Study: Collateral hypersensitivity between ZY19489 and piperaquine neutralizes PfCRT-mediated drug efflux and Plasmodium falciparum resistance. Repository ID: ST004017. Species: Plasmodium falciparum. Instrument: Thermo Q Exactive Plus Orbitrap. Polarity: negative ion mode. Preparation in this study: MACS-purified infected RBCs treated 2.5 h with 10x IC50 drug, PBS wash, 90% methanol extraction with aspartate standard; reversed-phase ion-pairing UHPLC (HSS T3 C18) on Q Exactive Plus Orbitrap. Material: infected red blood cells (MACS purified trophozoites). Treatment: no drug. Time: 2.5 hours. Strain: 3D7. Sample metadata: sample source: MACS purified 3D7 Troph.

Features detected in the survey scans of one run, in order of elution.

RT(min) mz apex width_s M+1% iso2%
20.46 554.492 1.3e5 25 - -
20.46 297.256 1.0e5 6 - -
20.46 335.230 8.6e4 4 - -
20.46 279.245 6.5e4 3 - -
20.46 466.339 6.3e4 39 - -
20.46 304.193 5.7e4 6 - -
20.46 368.201 5.3e4 5 - -
20.47 375.244 4.7e5 6 - -
20.47 320.225 3.6e5 12 24 -
20.47 377.241 1.4e5 6 - -
20.47 417.299 1.1e5 12 - -
20.47 386.276 7.7e4 6 - -
20.47 407.264 6.8e4 3 - -
20.47 460.291 6.8e4 3 - -
20.48 441.291 1.1e5 11 - -
20.48 315.255 8.7e4 4 - -
20.48 364.262 8.0e4 5 - -
20.48 441.255 7.8e4 9 - -
20.48 422.341 6.0e4 6 - -
20.48 407.251 5.9e4 5 - -
20.48 458.270 5.2e4 3 - -
20.49 465.299 4.0e5 6 25 -
20.49 381.314 6.8e4 8 - -
20.49 410.377 6.4e4 5 - -
20.50 437.340 2.9e5 12 28 -
20.50 554.529 2.3e5 6 34 -
20.50 508.414 8.3e4 5 - -
20.50 257.213 6.1e4 4 - -
20.50 394.250 5.2e4 2 - -
20.51 335.212 3.4e5 10 17 32
20.51 405.315 2.9e5 6 22 -
20.51 298.240 2.1e5 8 - -
20.51 384.277 1.4e5 40 - -
20.51 414.335 1.1e5 6 - -
20.51 449.341 9.9e4 24 - -
20.51 442.294 7.1e4 9 - -
20.52 441.372 1.9e5 7 30 -
20.52 494.398 1.5e5 9 - -
20.52 333.228 1.0e5 10 - -
20.52 323.272 9.3e4 15 - -
20.52 410.366 8.5e4 10 - -
20.52 404.319 6.0e4 2 - -
20.53 404.283 3.7e5 5 26 -
20.53 464.304 2.0e5 6 - -
20.53 374.235 1.4e5 5 - -
20.53 372.277 1.2e5 16 - -
20.53 375.280 9.0e4 12 - -
20.53 375.238 6.3e4 5 - -
20.53 379.275 6.1e4 2 - -
20.53 540.404 5.9e4 12 - -
20.53 482.398 5.2e4 3 - -
20.54 368.246 3.9e5 6 18 -
20.54 440.259 2.7e5 5 33 35
20.54 254.250 2.6e5 5 - -
20.54 463.303 2.5e5 6 - -
20.54 423.289 2.5e5 13 26 -
20.54 362.236 1.8e5 6 - -
20.54 462.306 1.3e5 6 - -
20.54 491.351 1.2e5 42 - -
20.54 254.177 9.4e4 6 - -
20.54 393.255 8.9e4 6 - -
20.55 523.377 5.1e5 6 - -
20.55 419.294 4.2e5 9 - -
20.55 483.382 8.4e4 11 - -
20.55 404.223 6.6e4 4 - -
20.55 531.365 5.8e4 5 - -
20.56 313.182 3.2e5 5 23 -
20.56 326.199 2.1e5 5 - -
20.56 316.170 1.3e5 5 - -
20.56 537.393 1.3e5 7 - -
20.56 339.303 5.6e4 11 - -
20.57 415.356 3.3e5 6 23 -
20.57 378.230 1.8e5 8 - -
20.58 446.276 3.6e5 5 16 -
20.58 407.293 3.1e5 11 27 -
20.58 433.309 2.6e5 6 27 -
20.58 373.264 2.5e5 6 18 26
20.58 371.330 2.5e5 6 25 -
20.58 401.260 2.1e5 11 - -
20.58 429.327 1.9e5 5 - -
20.58 439.356 1.8e5 8 29 -
20.58 445.280 1.6e5 5 - -
20.58 467.315 1.4e5 62 - -
20.58 493.330 1.2e5 52 - -
20.58 437.377 1.1e5 6 - -
20.58 475.320 1.0e5 23 - -
20.58 486.394 9.7e4 6 - -
20.58 322.204 8.4e4 8 - -
20.58 485.385 8.2e4 6 - -
20.58 362.272 8.0e4 5 - -
20.58 471.265 7.5e4 12 - -
20.58 469.286 7.3e4 8 - -
20.58 433.347 6.3e4 4 - -
20.58 540.477 6.0e4 7 - -
20.58 408.241 5.4e4 5 - -
20.58 431.324 5.3e4 3 - -
20.59 414.299 5.2e5 6 21 -
20.59 398.293 1.9e5 15 - -
20.59 420.278 1.3e5 36 - -
20.59 372.241 1.3e5 6 - -
20.59 536.409 1.1e5 9 - -
20.59 320.201 8.8e4 5 - -
20.59 477.372 7.6e4 8 - -
20.59 426.288 7.1e4 23 - -
20.59 447.310 6.9e4 6 - -
20.59 443.270 6.5e4 13 - -
20.59 403.256 6.2e4 10 - -
20.59 399.244 5.7e4 12 - -
20.59 295.240 5.5e4 5 - -
20.60 305.177 1.3e5 6 - -
20.60 374.248 6.9e4 5 - -
20.61 389.283 1.8e5 6 33 29
20.61 299.224 8.7e4 5 - -
20.61 535.378 6.7e4 47 - -
20.62 366.267 1.9e5 13 22 -
20.62 439.275 1.5e5 6 29 37
20.62 447.325 9.6e4 9 - -
20.63 429.371 1.5e5 9 - -
20.63 390.340 1.0e5 5 - -
20.63 399.361 8.5e4 8 - -
20.63 468.346 8.0e4 14 - -
20.63 407.251 6.3e4 12 - -
20.63 391.298 5.4e4 20 - -
20.64 402.288 8.6e4 8 - -
20.64 676.166 6.8e4 6 - -
20.64 489.335 6.8e4 71 - -
20.65 271.229 4.7e5 8 17 -
20.65 453.291 1.0e5 6 - -
20.65 279.234 7.6e4 12 - -
20.65 533.434 5.8e4 4 - -
20.65 547.360 5.5e4 3 - -
20.65 321.220 5.3e4 6 - -
20.66 473.220 4.9e5 5 26 -
20.66 477.335 3.1e5 6 25 -
20.66 322.240 2.5e5 11 21 -
20.66 420.362 1.5e5 5 27 -
20.66 433.249 1.5e5 5 - -
20.66 556.435 7.6e4 13 - -
20.66 344.225 6.2e4 5 - -
20.66 405.291 5.8e4 8 - -
20.66 524.445 5.6e4 6 - -
20.67 256.193 2.3e5 5 - -
20.67 460.370 9.4e4 7 - -
20.67 363.303 7.8e4 6 - -
20.67 433.358 7.2e4 7 - -
20.67 349.228 7.2e4 5 - -
20.67 461.325 6.3e4 4 - -
20.68 454.331 9.9e4 8 - -
20.68 470.398 7.0e4 17 - -
20.68 347.272 5.3e4 8 - -
20.69 498.430 3.1e5 22 30 -
20.69 428.259 1.2e5 5 - -
20.69 452.304 9.6e4 7 - -
20.69 332.261 9.1e4 4 - -
20.69 261.198 8.2e4 5 - -
20.69 554.419 5.6e4 16 - -
20.70 455.388 5.0e5 7 27 -
20.70 443.313 2.4e5 11 20 -
20.70 440.315 1.6e5 5 27 66
20.70 455.270 1.3e5 23 - -
20.70 333.256 9.2e4 20 - -
20.70 316.251 8.5e4 11 - -
20.70 410.341 7.8e4 5 - -
20.70 532.391 6.4e4 7 - -
20.70 476.292 6.3e4 4 - -
20.70 431.343 5.7e4 6 - -
20.70 283.219 5.7e4 4 - -
20.70 690.182 5.3e4 10 - -
20.71 309.175 3.3e5 5 16 -
20.71 467.387 1.2e5 8 - -
20.71 297.245 1.1e5 6 - -
20.71 438.288 1.0e5 18 - -
20.71 428.323 7.6e4 32 - -
20.72 447.363 1.7e5 5 - -
20.72 524.381 1.5e5 6 - -
20.72 432.386 1.3e5 16 32 -
20.72 391.262 5.9e4 29 - -
20.72 329.283 5.9e4 8 - -
20.72 496.414 5.3e4 11 - -
20.73 348.256 3.1e5 8 22 -
20.73 252.162 2.4e5 6 - -
20.73 403.239 1.6e5 11 - -
20.73 517.441 1.3e5 11 33 -
20.73 430.302 7.9e4 15 - -
20.73 384.297 7.6e4 25 - -
20.74 449.304 5.0e5 6 24 -
20.74 328.251 3.5e5 6 19 -
20.74 485.281 1.3e5 5 - -
20.74 493.367 1.3e5 11 - -
20.74 418.293 6.3e4 2 - -
20.75 391.275 5.2e5 6 20 30
20.75 464.304 3.2e5 6 25 -
20.75 440.259 1.4e5 6 - -
20.75 450.288 1.2e5 21 - -
20.75 309.256 7.8e4 6 - -
20.75 272.224 6.7e4 5 - -
20.76 414.336 5.3e5 6 22 -
20.76 279.165 4.0e5 5 15 -
20.76 415.356 3.5e5 6 25 -
20.76 390.291 2.1e5 5 - -
20.76 531.457 1.5e5 9 29 -
20.76 362.248 1.5e5 5 - -
20.76 354.314 1.3e5 6 - -
20.76 331.242 1.2e5 9 - -
20.76 375.250 9.2e4 6 - -
20.76 394.275 8.9e4 10 - -
20.76 400.320 8.0e4 5 - -
20.76 388.228 7.9e4 6 - -
20.76 390.249 7.7e4 5 - -
20.76 473.325 6.1e4 6 - -
20.76 442.331 5.7e4 36 - -
20.76 496.341 5.7e4 35 - -
20.76 555.532 5.2e4 4 - -
20.77 264.198 3.0e5 11 16 -
20.77 363.267 2.0e5 9 25 -
20.77 445.309 1.2e5 11 - -
20.77 384.289 6.0e4 5 - -
20.77 392.288 5.6e4 4 - -
20.78 377.268 5.9e4 4 - -
20.78 306.245 5.8e4 8 - -
20.78 508.414 5.6e4 5 - -
20.78 445.322 5.2e4 9 - -
20.79 430.283 2.3e5 6 29 -
20.79 487.358 8.2e4 11 - -
20.79 417.335 5.7e4 18 - -
20.80 373.272 3.7e5 6 19 -
20.80 325.288 2.4e5 5 21 -
20.80 390.267 1.3e5 9 - -
20.80 341.282 1.2e5 18 - -
20.80 546.364 1.0e5 7 - -
20.80 435.325 9.0e4 80 - -
20.80 307.240 7.3e4 9 - -
20.80 451.392 6.5e4 5 - -
20.80 509.434 6.0e4 23 - -
20.80 349.228 5.8e4 4 - -
20.80 386.306 5.5e4 6 - -
20.81 547.360 2.2e5 8 23 -
20.81 507.346 8.1e4 77 - -
20.81 449.188 7.9e4 5 - -
20.81 317.214 5.8e4 4 - -
20.82 414.288 1.5e5 19 - -
20.82 414.316 1.0e5 9 - -
20.82 431.306 9.7e4 20 - -
20.82 372.256 7.0e4 5 - -
20.82 410.366 6.1e4 10 - -
20.82 360.277 5.8e4 5 - -
20.82 452.340 5.2e4 25 - -
20.83 357.241 3.7e5 5 18 -
20.83 379.262 1.8e5 6 23 -
20.83 480.455 1.3e5 13 30 -
20.83 387.250 1.2e5 5 - -
20.83 420.296 9.1e4 11 - -
20.83 376.251 8.0e4 26 - -
20.83 361.272 6.4e4 11 - -
20.83 416.314 5.8e4 11 - -
20.83 434.293 5.6e4 6 - -
20.84 411.361 1.6e5 7 29 -
20.84 439.283 1.4e5 6 - -
20.84 401.282 7.2e4 49 - -
20.85 353.202 2.2e5 5 - -
20.85 466.367 1.9e5 5 26 -
20.85 309.220 1.6e5 6 - -
20.85 428.351 8.0e4 19 - -
20.85 363.238 5.5e4 4 - -
20.85 350.283 5.4e4 5 - -
20.86 258.208 4.3e5 5 16 -
20.86 383.293 3.4e5 26 - -
20.86 421.382 2.8e5 15 27 -
20.86 451.356 2.1e5 17 26 -
20.86 293.188 1.5e5 5 - -
20.86 267.234 1.1e5 11 - -
20.86 470.362 1.1e5 15 - -
20.86 364.234 1.0e5 5 - -
20.86 410.293 7.4e4 11 - -
20.86 377.327 5.6e4 9 - -
20.87 476.322 5.3e5 5 - -
20.87 407.270 5.2e5 5 20 28
20.87 439.320 4.9e5 16 26 -
20.87 432.315 2.6e5 4 - -
20.87 459.302 1.5e5 18 - -
20.87 251.250 9.0e4 5 - -
20.87 743.594 6.3e4 2 - -
20.87 505.310 6.2e4 4 - -
20.87 464.351 5.4e4 13 - -
20.87 406.346 5.2e4 4 - -
20.88 483.346 5.0e5 16 27 -
20.88 413.377 4.0e5 9 27 -
20.88 430.330 2.3e5 9 17 -
20.88 379.298 1.5e5 19 - -
20.88 467.281 1.3e5 5 - -
20.88 475.356 6.4e4 26 - -
20.88 269.261 5.8e4 4 - -
20.89 354.267 4.7e5 10 22 -
20.89 485.281 2.6e5 5 39 32
20.89 447.309 1.2e5 12 - -
20.89 283.229 9.9e4 7 - -
20.89 475.394 9.2e4 10 - -
20.89 319.229 9.1e4 8 - -
20.89 479.351 8.5e4 66 - -
20.89 415.275 7.0e4 11 - -
20.89 290.225 6.7e4 4 - -
20.90 440.259 1.3e5 6 33 39
20.90 375.279 6.9e4 23 - -
20.90 521.362 6.0e4 62 - -
20.90 356.238 5.6e4 4 - -
20.90 446.316 5.4e4 8 - -
20.91 455.351 3.1e5 28 24 -
20.91 269.213 2.2e5 6 21 -
20.91 473.398 1.7e5 14 - -
20.91 334.288 1.5e5 8 - -
20.91 419.272 7.0e4 6 - -
20.91 418.276 6.4e4 4 - -
20.91 428.259 6.4e4 4 - -
20.91 363.244 6.2e4 6 - -
20.92 475.264 2.1e5 4 33 -
20.92 554.529 1.6e5 6 32 -
20.92 382.298 1.6e5 6 - -
20.92 542.456 1.1e5 57 36 -
20.92 390.340 1.1e5 5 - -
20.92 498.393 6.8e4 27 - -
20.92 568.508 6.1e4 11 - -
20.92 448.308 5.7e4 5 - -
20.93 596.576 5.5e5 7 40 8
20.93 481.330 3.0e5 12 30 -
20.93 403.298 2.1e5 12 26 -
20.93 658.594 1.1e5 7 42 -
20.93 366.228 8.2e4 4 - -
20.93 452.304 6.8e4 7 - -
20.93 335.212 6.1e4 9 - -
20.93 345.248 5.7e4 10 - -
20.93 508.414 5.5e4 8 - -
20.93 533.362 5.4e4 68 - -
20.93 391.335 5.3e4 5 - -
20.94 389.253 3.5e5 5 13 28
20.94 346.242 3.2e5 5 18 -
20.94 433.358 1.2e5 6 - -
20.94 457.286 1.1e5 9 - -
20.94 513.449 1.1e5 13 - -
20.94 444.346 1.0e5 6 - -
20.94 360.220 1.0e5 9 - -
20.94 255.198 7.2e4 6 - -
20.94 373.309 6.4e4 6 - -
20.94 380.213 5.8e4 4 - -
20.94 474.349 5.5e4 11 - -
20.95 443.307 1.8e5 12 - -
20.95 510.429 1.1e5 6 - -
20.95 456.346 1.1e5 11 - -
20.95 397.228 1.1e5 5 - -
20.95 276.198 9.9e4 5 - -
20.95 312.256 7.1e4 5 - -
20.95 306.245 6.5e4 5 - -
20.95 653.526 5.7e4 3 - -
20.96 407.330 3.9e5 18 25 -
20.96 404.271 3.4e5 5 20 33
20.96 414.299 2.7e5 5 16 -
20.96 469.330 2.3e5 20 25 -
20.96 445.310 2.0e5 6 - -
20.96 474.264 6.8e4 11 - -
20.96 402.267 6.6e4 8 - -
20.97 367.298 5.3e5 6 21 -
20.97 469.403 1.3e5 16 - -
20.97 561.448 8.1e4 11 - -
20.97 441.291 7.4e4 28 - -
20.97 465.307 6.6e4 8 - -
20.97 465.408 6.4e4 6 - -
20.97 270.228 5.9e4 5 - -
20.98 324.256 1.5e5 8 - -
20.98 313.240 1.5e5 6 - -
20.98 610.592 7.4e4 14 - -
20.98 310.240 7.0e4 5 - -
20.98 438.336 6.8e4 9 - -
20.99 517.441 4.1e5 9 30 -
20.99 272.167 8.1e4 4 - -
20.99 336.220 5.9e4 5 - -
21.00 342.267 2.8e5 8 21 -
21.00 454.356 2.2e5 10 27 -
21.01 482.362 2.1e5 9 28 -
21.01 263.214 1.7e5 5 - -
21.01 275.167 1.6e5 5 - -
21.01 458.318 1.2e5 11 - -
21.01 528.477 1.0e5 13 - -
21.01 432.315 1.0e5 4 - -
21.01 358.281 8.6e4 6 - -
21.01 551.412 8.3e4 9 - -
21.01 652.541 7.5e4 5 - -
21.01 314.272 7.1e4 8 - -
21.01 537.428 6.1e4 16 - -
21.01 441.255 6.0e4 4 - -
21.01 509.434 5.9e4 19 - -
21.02 250.146 3.5e5 5 17 -
21.02 336.256 3.3e5 6 22 -
21.02 380.282 1.7e5 15 - -
21.02 305.213 1.2e5 10 - -
21.02 516.445 1.0e5 9 - -
21.02 410.366 8.8e4 6 - -
21.02 467.281 7.6e4 4 - -
21.02 688.495 6.1e4 72 - -
21.02 812.549 5.5e4 53 - -
21.03 388.269 3.8e5 5 17 41
21.03 344.261 3.4e5 5 15 86
